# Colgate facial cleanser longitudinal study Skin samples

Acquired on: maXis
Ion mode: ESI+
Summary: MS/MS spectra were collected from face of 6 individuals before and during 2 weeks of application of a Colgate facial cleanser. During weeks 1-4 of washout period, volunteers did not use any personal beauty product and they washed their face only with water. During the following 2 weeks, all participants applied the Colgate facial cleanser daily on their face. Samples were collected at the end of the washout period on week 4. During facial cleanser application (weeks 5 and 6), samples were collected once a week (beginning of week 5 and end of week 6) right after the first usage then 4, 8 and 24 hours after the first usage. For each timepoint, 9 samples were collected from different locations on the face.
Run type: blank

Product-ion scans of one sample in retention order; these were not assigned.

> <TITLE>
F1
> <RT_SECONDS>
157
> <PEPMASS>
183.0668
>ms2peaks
95.0561 ... 36
96.9750 ... 6
97.9796 ... 17
107.0519 ... 8
110.0452 ... 7
123.0456 ... 42
124.0569 ... 7
137.1053 ... 6
141.9584 ... 3
154.0632 ... 8
155.0815 ... 40
156.0788 ... 8
159.9715 ... 12
165.0628 ... 8
165.0986 ... 17
170.0525 ... 7
183.0663 ... 100

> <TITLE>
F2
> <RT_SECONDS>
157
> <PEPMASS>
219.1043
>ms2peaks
155.0807 ... 10
159.0787 ... 8
161.0553 ... 6
169.0709 ... 11
174.0688 ... 39
183.1042 ... 4
185.1158 ... 10
189.0868 ... 36
190.0902 ... 11
192.0278 ... 4
200.1287 ... 10
201.0518 ... 7
201.1119 ... 25
219.1003 ... 100

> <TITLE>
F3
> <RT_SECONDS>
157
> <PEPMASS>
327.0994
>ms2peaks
81.0726 ... 9
121.0774 ... 11
125.0632 ... 12
134.0560 ... 10
162.1062 ... 10
163.0446 ... 22
165.0522 ... 10
173.0881 ... 13
175.0372 ... 100
176.0506 ... 18
177.0515 ... 35
181.0814 ... 11
182.0678 ... 9
183.1115 ... 12
187.0440 ... 12
189.0557 ... 24
205.0572 ... 24
208.1600 ... 8
211.0684 ... 15
223.9922 ... 9
237.1061 ... 9
248.1412 ... 11
253.0886 ... 8
258.1421 ... 10
259.0952 ... 8
265.0793 ... 10
277.1023 ... 11
291.1947 ... 11
295.1651 ... 10
309.0846 ... 18
309.1139 ... 16
309.1477 ... 8
311.1268 ... 10
325.0933 ... 11
325.1603 ... 31
325.1956 ... 19

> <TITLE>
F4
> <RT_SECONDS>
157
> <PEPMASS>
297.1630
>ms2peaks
98.1097 ... 16
123.0510 ... 17
125.1057 ... 12
127.1136 ... 14
132.0571 ... 15
133.0463 ... 19
137.0609 ... 21
137.1326 ... 27
143.1039 ... 13
147.0745 ... 10
149.0875 ... 19
151.1075 ... 9
153.0159 ... 16
162.1046 ... 17
165.0479 ... 10
177.0871 ... 11
191.0941 ... 11
199.0773 ... 12
203.1198 ... 11
207.1276 ... 13
211.0735 ... 36
215.9730 ... 15
217.0639 ... 10
226.1286 ... 15
237.0883 ... 24
251.1231 ... 14
254.1750 ... 13
257.2462 ... 17
261.0996 ... 11
269.1924 ... 20
275.2489 ... 15
279.1427 ... 27
280.1611 ... 18
295.1202 ... 32
295.1470 ... 36
297.1650 ... 100

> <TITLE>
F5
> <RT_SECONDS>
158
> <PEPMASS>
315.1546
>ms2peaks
84.9571 ... 6
109.0307 ... 7
123.0406 ... 7
129.0661 ... 7
133.0642 ... 10
145.0950 ... 6
149.0570 ... 35
151.0305 ... 7
151.0414 ... 6
159.0830 ... 5
161.0945 ... 6
162.1097 ... 6
173.0562 ... 5
181.0560 ... 6
195.1051 ... 7
199.0705 ... 10
203.0603 ... 10
211.0705 ... 10
219.1987 ... 5
236.0815 ... 5
237.0826 ... 9
249.1003 ... 9
251.1574 ... 6
269.1593 ... 8
277.1225 ... 5
279.1358 ... 100
280.1259 ... 8
280.1627 ... 5
289.1423 ... 5
297.1509 ... 28
298.1541 ... 14
299.1324 ... 9
299.1810 ... 6
313.1275 ... 7
313.1592 ... 6
315.1543 ... 6

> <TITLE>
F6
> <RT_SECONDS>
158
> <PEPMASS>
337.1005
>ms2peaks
113.0514 ... 8
147.1045 ... 7
175.1205 ... 10
177.0833 ... 14
221.1008 ... 8
233.1046 ... 9
235.1634 ... 8
249.1075 ... 14
295.9514 ... 3
301.1126 ... 7
303.1431 ... 7
305.0668 ... 12
311.1162 ... 7
312.1349 ... 4
317.0832 ... 7
321.0913 ... 14
321.1685 ... 8
327.0574 ... 4
333.2032 ... 8
335.1227 ... 12
335.2066 ... 7
337.0970 ... 100

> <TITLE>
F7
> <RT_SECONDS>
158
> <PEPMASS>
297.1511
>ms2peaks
123.0539 ... 17
125.0940 ... 14
125.1357 ... 9
131.0520 ... 14
133.0625 ... 29
135.1250 ... 10
158.1012 ... 20
177.0591 ... 16
181.0497 ... 12
181.0810 ... 18
181.1576 ... 11
197.1231 ... 17
199.0784 ... 17
204.1306 ... 19
208.0806 ... 14
209.1385 ... 15
212.0926 ... 21
219.1248 ... 13
225.0881 ... 38
233.1261 ... 9
235.0641 ... 12
237.0922 ... 11
237.1117 ... 14
239.1452 ... 11
241.0619 ... 14
241.0879 ... 17
255.0896 ... 12
257.2498 ... 30
261.1272 ... 22
271.0525 ... 17
275.2585 ... 12
279.1441 ... 100
279.2412 ... 9
280.1317 ... 25
295.1341 ... 18
295.1657 ... 26

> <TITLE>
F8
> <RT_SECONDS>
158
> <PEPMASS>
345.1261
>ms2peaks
95.0536 ... 15
127.0808 ... 14
155.0860 ... 16
155.1135 ... 14
163.0721 ... 31
165.0958 ... 16
175.0427 ... 12
181.0496 ... 78
182.0500 ... 29
182.0632 ... 32
188.0837 ... 15
189.0667 ... 15
193.0476 ... 24
203.0938 ... 17
205.0992 ... 11
210.0615 ... 16
211.0732 ... 100
213.0941 ... 14
225.0961 ... 51
225.1207 ... 13
241.0887 ... 22
245.1216 ... 11
249.0901 ... 17
253.1319 ... 11
262.0949 ... 12
263.1029 ... 16
267.0977 ... 19
270.2111 ... 22
291.1043 ... 34
291.1629 ... 13
293.1707 ... 13
305.2606 ... 18
309.1130 ... 39
311.0813 ... 18
329.1368 ... 13
343.1925 ... 17

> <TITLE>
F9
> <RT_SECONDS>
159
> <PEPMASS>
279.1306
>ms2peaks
95.0462 ... 16
141.9807 ... 17
154.0577 ... 14
158.1180 ... 33
165.0440 ... 13
171.0908 ... 13
175.8609 ... 12
182.0811 ... 15
193.1388 ... 11
206.0773 ... 19
207.1254 ... 14
211.0734 ... 32
211.1478 ... 19
219.0615 ... 16
221.0674 ... 12
223.0749 ... 14
224.1776 ... 15
225.0689 ... 18
225.1043 ... 23
234.1210 ... 14
237.0716 ... 15
237.0969 ... 43
238.0613 ... 9
243.1146 ... 10
244.1683 ... 17
250.0762 ... 31
263.2468 ... 13
274.9958 ... 12
277.1195 ... 15
279.1308 ... 100

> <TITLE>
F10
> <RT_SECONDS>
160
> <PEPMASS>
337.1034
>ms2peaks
97.0665 ... 76
98.1203 ... 56
109.0958 ... 77
123.0439 ... 76
155.0678 ... 59
165.1568 ... 93
168.0638 ... 100
174.9663 ... 39
179.0677 ... 83
183.0618 ... 39
190.0372 ... 69
192.0547 ... 76
193.1191 ... 68
207.1413 ... 83
213.1333 ... 61
245.1169 ... 76
249.1000 ... 63
274.0085 ... 79
285.0616 ... 82
285.0999 ... 77
292.1596 ... 83
300.1126 ... 68
302.1583 ... 44
303.1126 ... 73
313.1472 ... 58
315.0757 ... 82
317.1571 ... 54
319.1111 ... 80
319.2242 ... 27
321.1308 ... 44
321.9464 ... 70
322.1824 ... 56
335.2246 ... 51

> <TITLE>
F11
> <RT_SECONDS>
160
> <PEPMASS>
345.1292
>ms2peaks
105.0224 ... 22
121.0587 ... 16
135.0809 ... 22
139.0746 ... 15
151.0281 ... 31
155.1076 ... 19
163.0690 ... 57
169.0372 ... 17
181.0459 ... 96
182.0630 ... 28
183.1006 ... 18
193.0589 ... 39
195.0768 ... 18
199.0603 ... 26
210.0706 ... 15
211.0729 ... 100
212.0777 ... 38
221.1115 ... 21
224.0717 ... 15
225.1185 ... 16
249.0879 ... 24
253.1368 ... 19
267.1652 ... 17
269.1516 ... 18
271.0951 ... 23
281.1001 ... 24
291.1039 ... 72
297.1543 ... 19
298.0914 ... 23
298.2134 ... 15
309.1133 ... 27
310.1324 ... 20
311.1787 ... 19
325.0879 ... 27
326.0893 ... 17
330.1159 ... 16

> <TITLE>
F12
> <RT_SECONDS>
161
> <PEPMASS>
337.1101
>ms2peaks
109.0554 ... 6
143.1051 ... 5
145.0938 ... 7
153.1098 ... 5
165.0709 ... 7
165.1361 ... 6
173.0540 ... 6
188.1037 ... 7
195.1812 ... 8
197.0488 ... 6
197.0666 ... 5
221.0755 ... 4
250.0371 ... 7
261.1005 ... 7
267.0992 ... 7
275.1914 ... 8
305.0973 ... 5
329.0702 ... 2
335.0987 ... 6
335.2005 ... 4
335.2380 ... 5
337.1054 ... 100
